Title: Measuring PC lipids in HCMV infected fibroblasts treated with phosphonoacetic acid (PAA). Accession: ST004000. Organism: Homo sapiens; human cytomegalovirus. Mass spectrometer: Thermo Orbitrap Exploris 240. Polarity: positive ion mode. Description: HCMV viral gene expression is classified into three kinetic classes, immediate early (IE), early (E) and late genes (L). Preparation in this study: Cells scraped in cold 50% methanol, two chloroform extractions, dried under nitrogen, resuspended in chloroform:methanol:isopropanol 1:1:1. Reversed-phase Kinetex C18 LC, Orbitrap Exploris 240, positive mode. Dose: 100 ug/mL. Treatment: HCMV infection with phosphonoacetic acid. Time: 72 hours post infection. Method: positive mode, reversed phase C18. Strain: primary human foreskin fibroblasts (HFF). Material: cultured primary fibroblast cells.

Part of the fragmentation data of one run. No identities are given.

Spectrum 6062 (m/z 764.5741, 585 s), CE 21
764.5744 41
102.1277 100

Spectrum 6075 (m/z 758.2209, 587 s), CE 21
758.2215 100
503.1067 10
429.0890 11
415.0367 8
359.0282 17
355.0706 13
344.9774 3
341.0194 6
299.0621 26
281.0510 12
239.0943 4
225.0427 4
221.0844 7
184.0733 49
149.0450 7
102.1276 3

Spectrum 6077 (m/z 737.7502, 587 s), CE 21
675.5900 32
664.4576 74
608.3947 100
552.3327 72
496.1581 31
388.0266 28
380.3986 33
277.6960 27
248.7252 25
125.0193 25
117.0438 28

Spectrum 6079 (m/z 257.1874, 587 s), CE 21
257.1876 100
195.0128 3
194.0103 2
175.1715 2
158.8275 1
83.9167 1
78.8975 1
76.0305 1
69.0598 1

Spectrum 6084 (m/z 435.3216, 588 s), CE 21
435.3258 100
341.7437 21
160.0013 18
129.1230 20
111.0032 19

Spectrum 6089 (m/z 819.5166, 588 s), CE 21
772.8783 65
713.0811 66
634.5838 63
520.0274 55
479.4272 57
431.7592 61
429.2422 66
184.0733 100
158.9640 49
156.1750 76
145.0004 62
100.1084 62

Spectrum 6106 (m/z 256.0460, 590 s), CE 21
256.0461 100
194.0092 67
125.1073 9
88.0756 8

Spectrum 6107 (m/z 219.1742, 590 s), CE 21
219.1742 100
177.0911 3
122.9391 2
97.9431 2

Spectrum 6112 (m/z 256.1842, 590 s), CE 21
256.1841 100
194.0093 6
125.1075 1
88.0757 1

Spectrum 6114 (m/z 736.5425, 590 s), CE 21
736.5420 100
663.4519 11
607.3889 15
551.3268 11
495.2674 5
442.5388 2
405.2897 2
336.1839 2
292.3444 2
284.9791 2
144.0283 2
118.9744 2
99.9388 3
88.1122 2

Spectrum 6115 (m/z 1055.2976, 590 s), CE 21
920.7105 29
431.0856 22
429.0874 29
415.0365 18
361.0265 20
359.0285 34
357.0681 37
356.0703 43
355.0695 100
299.0616 46
285.0097 19
282.0516 19
281.0506 40
239.0945 26
225.0425 29
222.0852 19
221.0842 66
149.0447 41

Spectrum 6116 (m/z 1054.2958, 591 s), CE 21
1054.2964 100
1037.2689 3
503.1062 5
429.0889 10
415.0364 8
369.1205 2
359.0284 10
355.0699 39
341.0187 6
299.0614 16
295.1027 3
285.0097 4
281.0507 12
239.0950 10
225.0427 9
221.0843 17
167.0554 3
149.0447 8

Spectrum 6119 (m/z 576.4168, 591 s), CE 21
576.4166 67
142.9255 19
102.1278 84
88.1121 100
67.9903 17

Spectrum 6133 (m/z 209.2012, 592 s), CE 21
209.2011 100
149.0232 4

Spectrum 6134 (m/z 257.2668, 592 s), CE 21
257.2669 100
196.0054 1
195.0123 2
84.0455 1
78.9884 1
71.0389 1

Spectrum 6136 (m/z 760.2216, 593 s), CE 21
760.2202 33
299.0617 5
184.0733 100
149.0448 3

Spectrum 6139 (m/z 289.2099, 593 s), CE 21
229.9774 16
162.8629 16
134.8791 17
88.1120 100
85.9434 14
85.9396 12

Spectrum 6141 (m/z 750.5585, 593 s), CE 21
750.5582 62
88.1120 100

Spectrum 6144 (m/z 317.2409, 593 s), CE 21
298.2364 18
189.8586 14
152.8810 15
102.1276 100
96.9706 12
96.8588 12

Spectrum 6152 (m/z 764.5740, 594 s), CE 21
764.5742 37
102.1277 100

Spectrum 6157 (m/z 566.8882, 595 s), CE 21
464.6613 28
430.9155 45
361.3456 28
328.3402 76
327.3372 44
311.3144 100
310.3304 67
310.3097 89
309.3278 36
300.3094 56
299.3061 65
283.2826 88
282.2980 62
282.2791 62
280.8354 31
196.8403 27
158.9642 48
88.1122 31

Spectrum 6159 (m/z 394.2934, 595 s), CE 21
394.2986 100
284.8457 58
201.2587 51
151.0285 69
150.0272 69
129.8463 59
92.9447 48
55.0463 47

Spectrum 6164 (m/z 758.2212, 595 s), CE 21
758.2209 100
503.1069 9
429.0888 15
415.0359 19
359.0283 12
355.0690 9
341.0171 9
299.0617 28
281.0505 15
281.0346 3
221.0848 8
203.0854 15
184.0734 38
167.0552 4
149.0449 7
118.9876 3
109.9521 3

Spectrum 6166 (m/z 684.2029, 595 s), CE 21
684.2034 100
520.6410 4
429.0883 40
359.0282 21
355.0702 19
341.0179 12
281.0519 4
239.0959 7
225.0426 6
221.0841 6
73.0469 5

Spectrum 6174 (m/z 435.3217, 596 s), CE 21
435.3257 100
158.9942 32
94.9147 36
51.0353 37

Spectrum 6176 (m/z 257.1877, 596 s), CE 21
257.1875 100
196.0054 2
195.0128 4
194.0094 2
155.1095 1
102.0914 1

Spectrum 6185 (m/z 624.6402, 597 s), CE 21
624.6351 70
594.6218 8
565.5636 35
537.5343 14
479.6728 9
417.3192 8
216.1164 8
123.9958 6
88.1121 100

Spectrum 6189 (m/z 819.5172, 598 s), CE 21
796.6815 49
734.3134 53
417.5069 51
314.1904 53
314.1596 54
285.9019 49
282.3178 63
239.0956 57
234.8085 52
184.0732 84
156.1749 100
132.9563 53
94.8562 55

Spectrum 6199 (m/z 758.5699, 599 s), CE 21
758.5713 81
504.1044 10
503.1076 24
429.0901 28
416.0354 10
415.0363 35
359.0290 39
355.0696 24
344.9763 11
341.0188 18
300.0629 11
299.0617 89
281.0511 38
239.0951 16
225.0438 13
221.0844 17
184.0734 100
149.0449 24

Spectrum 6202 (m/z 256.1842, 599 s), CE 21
256.1840 100
194.0092 6

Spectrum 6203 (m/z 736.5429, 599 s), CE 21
736.5425 100
694.9981 3
663.4518 11
607.3888 14
551.3266 12
495.2669 5
362.0646 3

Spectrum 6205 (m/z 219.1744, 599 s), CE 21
219.1743 100
123.9136 2
85.8766 2
75.1026 2

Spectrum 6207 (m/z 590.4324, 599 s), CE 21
590.4274 35
494.0909 20
414.8463 20
404.8136 25
219.2712 22
218.0735 20
134.0072 20
102.1277 100

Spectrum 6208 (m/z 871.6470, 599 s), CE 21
706.1845 15
680.5773 12
524.8196 11
438.0562 9
433.6705 9
310.3524 10
242.0649 9
209.2012 100
191.1200 9
184.0733 97
155.1102 10
147.8599 9
114.8705 10

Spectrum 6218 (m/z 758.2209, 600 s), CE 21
504.1083 13
430.0902 18
429.0895 9
416.0375 11
415.0377 9
360.0295 12
359.0287 16
356.0703 7
355.0698 14
342.0177 10
300.0627 12
299.0612 34
282.0508 8
281.0505 10
221.0846 8
184.0733 100
149.0451 17
93.0484 6

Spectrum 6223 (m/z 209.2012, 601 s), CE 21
209.2011 100
167.0339 1
149.0234 5

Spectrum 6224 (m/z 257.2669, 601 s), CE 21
257.2668 100
196.0053 1
195.0122 1
137.8433 1

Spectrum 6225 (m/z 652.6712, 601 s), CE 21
652.6687 30
593.6039 8
591.9903 6
565.5637 14
542.6893 7
526.8271 6
500.9156 8
471.1825 7
310.3088 8
284.7531 7
111.1264 7
88.1121 100
75.0714 7

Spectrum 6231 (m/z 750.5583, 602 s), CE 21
750.5579 54
88.1120 100

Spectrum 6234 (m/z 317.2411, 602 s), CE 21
268.7202 12
264.2013 12
263.3036 10
177.9677 11
148.9089 11
102.1278 100
95.8903 10
65.0398 11
50.9481 9

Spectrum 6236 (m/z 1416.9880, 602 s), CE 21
1400.9536 73
1295.2635 42
1176.4298 41
602.5195 46
601.5184 52
576.5072 50
575.5029 65
574.4908 41
573.4858 100
440.0119 34
278.8015 35
186.1772 36

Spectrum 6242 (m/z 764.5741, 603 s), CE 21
764.5743 40
102.1277 100

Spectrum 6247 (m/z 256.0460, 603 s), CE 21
256.0462 100
194.0093 64
88.0756 7

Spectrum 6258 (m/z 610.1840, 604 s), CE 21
610.1832 100
590.3689 10
502.5029 10
402.9156 10
355.0705 67
285.0110 12
281.0521 9
261.7678 11
221.0838 14
208.1565 10
168.0997 10
97.1106 9
66.9177 9

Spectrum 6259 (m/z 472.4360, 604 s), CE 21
298.7343 74
152.1181 61
116.0403 64
102.1276 100

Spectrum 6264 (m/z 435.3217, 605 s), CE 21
435.3250 100
280.9078 29
134.8509 29
68.0895 29
63.9704 35

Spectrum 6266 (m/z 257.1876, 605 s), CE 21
257.1877 100
240.1947 1
196.2016 1
196.0045 1
195.0129 5
193.7759 1
121.0976 1
104.9127 1

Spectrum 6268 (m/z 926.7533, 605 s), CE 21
185.0770 11
184.0732 100

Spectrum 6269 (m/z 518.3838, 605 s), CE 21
493.0522 35
275.2975 38
202.0656 51
167.0468 34
128.1072 100
79.0323 37

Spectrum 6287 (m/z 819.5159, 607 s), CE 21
741.7845 69
515.0568 53
461.0627 57
429.2390 80
392.9662 64
323.9558 55
260.2476 55
184.0732 82
159.0576 53
156.1749 100
156.1383 91
148.9030 65
94.0512 63

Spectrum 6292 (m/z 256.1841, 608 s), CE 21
256.1841 100
194.0092 6
125.1072 1
88.0757 1

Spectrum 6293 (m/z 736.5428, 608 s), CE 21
736.5423 100
663.4501 11
607.3896 11
551.3301 10
495.2646 4
404.7283 2
303.3211 2
213.9215 2
193.1730 2
180.8468 2
130.8842 2

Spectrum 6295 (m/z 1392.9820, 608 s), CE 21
1375.9609 36
1116.7980 20
1086.7433 20
975.1052 25
862.1450 21
575.5026 100
549.4879 63
547.4741 20
538.8685 19
511.8026 18
497.9387 20
462.6781 22
371.3921 19

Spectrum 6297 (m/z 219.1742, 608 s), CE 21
219.1741 100
219.1378 12
219.0810 2
219.0473 2

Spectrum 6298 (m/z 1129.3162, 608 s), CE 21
431.0865 16
430.0890 23
429.0880 37
415.0365 17
361.0263 13
360.0291 19
359.0272 28
357.0678 27
356.0712 40
355.0699 100
300.0612 16
299.0618 44
285.0095 14
281.0511 23
239.0948 33
225.0430 23
221.0844 46
149.0448 28

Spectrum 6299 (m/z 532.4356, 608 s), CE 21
142.1227 100
109.1091 22
82.0897 26
64.9159 28

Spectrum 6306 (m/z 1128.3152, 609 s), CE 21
1128.3159 100
1111.2894 2
503.1059 3
429.0880 18
415.0372 6
400.9844 3
359.0283 12
355.0700 30
341.0184 9
299.0616 12
295.1032 4
285.0092 4
281.0511 10
239.0941 7
225.0434 9
221.0842 15
167.0556 3
149.0448 10

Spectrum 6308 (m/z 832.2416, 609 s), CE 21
832.2382 100
495.8989 9
359.0280 12
355.0701 70
308.3371 7
299.0629 16
281.0511 8
239.0952 14
225.0433 8
221.0846 9
202.0654 11
184.0733 77
170.1542 10

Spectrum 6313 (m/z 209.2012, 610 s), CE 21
209.2010 100
167.0338 1
149.0232 5

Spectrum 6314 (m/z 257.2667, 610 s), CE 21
257.2669 100
196.0053 2
195.0125 3
182.8692 1
179.1532 1
